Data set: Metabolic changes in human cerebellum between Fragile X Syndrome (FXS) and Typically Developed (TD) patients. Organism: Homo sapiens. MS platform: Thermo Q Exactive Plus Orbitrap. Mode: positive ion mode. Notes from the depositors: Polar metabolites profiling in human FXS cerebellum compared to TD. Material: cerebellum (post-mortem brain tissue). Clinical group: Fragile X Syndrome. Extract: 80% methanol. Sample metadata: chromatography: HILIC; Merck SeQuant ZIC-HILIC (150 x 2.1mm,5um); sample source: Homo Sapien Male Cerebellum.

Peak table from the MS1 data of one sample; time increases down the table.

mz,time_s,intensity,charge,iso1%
150.991,924,2.6e4,-,-
300.217,924,2.3e4,-,-
325.143,925,2.4e4,-,-
229.235,925,2.3e4,-,-
196.126,927,3.0e4,-,-
83.050,927,2.5e4,-,-
333.169,928,2.2e4,-,-
230.139,928,2.1e4,-,-
133.975,928,2.1e4,-,-
169.097,928,1.8e4,-,-
116.976,930,3.7e4,-,-
166.065,930,2.6e4,-,-
260.947,930,2.1e4,-,-
147.085,930,1.6e4,-,-
195.088,931,3.2e4,-,-
171.157,931,2.9e4,-,-
248.895,931,2.3e4,-,-
272.222,931,2.3e4,-,-
198.962,933,3.0e4,-,-
309.041,933,2.8e4,-,-
159.157,933,2.0e4,-,-
336.311,933,1.8e4,-,-
225.123,933,1.8e4,-,-
222.149,933,1.7e4,-,-
124.112,934,3.0e4,-,-
143.011,934,2.6e4,-,-
213.185,934,2.3e4,-,-
302.196,934,2.0e4,-,-
244.227,934,1.9e4,-,-
126.103,936,1.8e4,-,-
84.045,937,2.0e4,-,-
97.065,938,2.3e4,-,-
98.060,938,2.1e4,-,-
365.105,938,1.8e4,-,-
212.081,940,2.7e4,-,-
136.112,940,2.4e4,-,-
133.097,940,1.8e4,-,-
157.086,941,2.4e4,-,-
300.906,941,1.8e4,-,-
232.154,941,1.8e4,-,-
249.929,943,3.2e4,-,-
256.175,943,2.5e4,-,-
151.087,943,2.0e4,-,-
171.157,944,2.8e4,-,-
307.948,944,2.5e4,-,-
248.895,944,2.1e4,-,-
198.185,944,2.0e4,-,-
182.190,944,1.9e4,-,-
274.274,944,1.5e4,-,-
136.076,946,2.6e4,-,-
255.195,947,2.3e4,-,-
128.144,947,2.0e4,-,-
128.082,949,2.1e4,-,-
126.055,949,2.0e4,-,-
227.164,949,1.9e4,-,-
155.957,950,2.5e4,-,-
294.206,950,2.4e4,-,-
610.183,950,2.2e4,-,-
246.863,950,2.1e4,-,-
184.170,952,2.4e4,-,-
98.060,952,2.2e4,-,-
149.096,952,2.2e4,-,-
143.011,953,2.5e4,-,-
536.165,953,2.2e4,-,-
174.149,954,2.6e4,-,-
123.081,954,2.2e4,-,-
121.101,954,2.0e4,-,-
182.165,954,1.7e4,-,-
212.128,956,2.0e4,-,-
137.025,956,1.9e4,-,-
269.247,956,1.8e4,-,-
253.216,956,1.5e4,-,-
213.947,957,2.5e4,-,-
300.253,957,2.1e4,-,-
244.227,957,1.9e4,-,-
249.893,957,1.9e4,-,-
199.185,957,1.6e4,-,-
294.227,959,2.0e4,-,-
143.118,960,2.5e4,-,-
365.105,960,2.5e4,-,-
213.185,960,1.9e4,-,-
192.138,962,2.6e4,-,-
87.045,962,2.4e4,-,-
370.201,962,2.3e4,-,-
241.216,962,1.9e4,-,-
211.133,962,1.9e4,-,-
208.133,963,2.8e4,-,-
98.985,963,2.7e4,-,-
144.066,963,1.9e4,-,-
336.311,963,1.9e4,-,-
247.897,965,2.6e4,-,-
182.009,965,2.5e4,-,-
216.878,965,2.3e4,-,-
134.118,966,2.1e4,-,-
154.123,968,2.6e4,-,-
123.081,968,2.4e4,-,-
159.157,968,2.0e4,-,-
225.960,968,1.8e4,-,-
300.217,969,2.1e4,-,-
150.991,970,2.1e4,-,-
164.092,970,2.1e4,-,-
146.037,970,1.8e4,-,-
225.185,972,2.4e4,-,-
141.066,972,1.8e4,-,-
182.118,973,2.5e4,-,-
212.109,978,1.9e4,-,-
184.170,981,2.3e4,-,-
251.070,981,1.9e4,-,-
170.154,981,1.6e4,-,-
168.102,982,3.0e4,-,-
